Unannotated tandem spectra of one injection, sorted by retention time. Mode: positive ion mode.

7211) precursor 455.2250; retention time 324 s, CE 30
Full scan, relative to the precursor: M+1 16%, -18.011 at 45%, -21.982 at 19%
55.5873 87
102.0275 98
103.8808 100
107.5528 98
109.8464 96

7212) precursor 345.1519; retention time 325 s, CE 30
72.9364 73
88.1122 100
123.0426 77
137.0577 90
162.8490 62

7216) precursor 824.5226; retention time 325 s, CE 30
123.1166 2
124.9997 2
166.1593 1
184.0732 100
184.1697 2
185.0773 4
202.1075 4
285.1830 2
288.9081 1
325.7240 1
386.2660 1
517.8643 1
568.3657 2
759.0869 1
761.1169 1

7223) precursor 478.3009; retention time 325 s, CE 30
59.0603 3
88.1119 100
99.0434 3
352.1838 3
438.8202 3

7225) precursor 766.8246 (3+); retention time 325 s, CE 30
166.1594 11
184.0733 27
184.1692 23
202.1072 26
216.1228 55
284.1852 13
284.6826 15
285.1826 16
298.2000 10
325.7245 14
426.2718 12
476.3200 19
485.2881 16
533.3360 15
568.3647 10
617.9059 14
695.4495 11
695.7891 17
696.1199 14
766.8252 100
768.4601 15
1001.6342 15

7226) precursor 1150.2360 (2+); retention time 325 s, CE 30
166.1590 14
184.1695 33
202.1074 13
216.1228 29
285.1816 14
298.2012 13
302.1980 6
367.2626 8
385.2710 7
485.2877 7
499.3029 8
568.3637 7
581.3806 5
768.4666 7
801.0354 5
958.6089 6
999.6430 7
1043.6820 6
1150.2391 100
1435.9069 5
1719.0925 6
2002.2546 6

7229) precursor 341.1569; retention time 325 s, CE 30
51.0280 49
82.0264 43
209.0791 72
341.1565 100

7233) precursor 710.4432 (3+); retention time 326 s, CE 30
184.0741 13
202.1073 28
216.1227 100
217.1268 13
284.1853 12
285.1826 14
298.2032 11
391.7444 18
432.7834 13
485.2869 18
533.3332 26
533.8389 11
567.3660 10
572.0359 11
639.0707 17
639.4072 14
639.7415 12
710.4456 62
768.4635 13
916.5696 21
917.0664 21
982.5818 19

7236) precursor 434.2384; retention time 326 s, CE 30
64.9150 34
74.0962 59
88.1117 100
97.0647 40
149.0243 51

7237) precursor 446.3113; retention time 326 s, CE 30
88.1120 100
99.0442 32
102.1280 33
148.8509 27

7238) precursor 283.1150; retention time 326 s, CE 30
51.4333 75
96.5379 88
102.3645 68
127.2464 69
204.4097 68
206.9310 64
283.1163 100

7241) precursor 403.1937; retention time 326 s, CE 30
53.3442 40
59.0603 100
88.1123 52
108.7892 51
132.5610 40
384.9644 38

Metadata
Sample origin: Caenorhabditis elegans
Instrument: Thermo Orbitrap ID-X Tribrid
Run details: genotype: wild type; time: day 1 adult; method: positive mode lipidomics, C18; medium: NGM plates with OP50, 51 mM NaCl; material: whole worms (day 1 adults); sample source: C.Elegans tissue
Project: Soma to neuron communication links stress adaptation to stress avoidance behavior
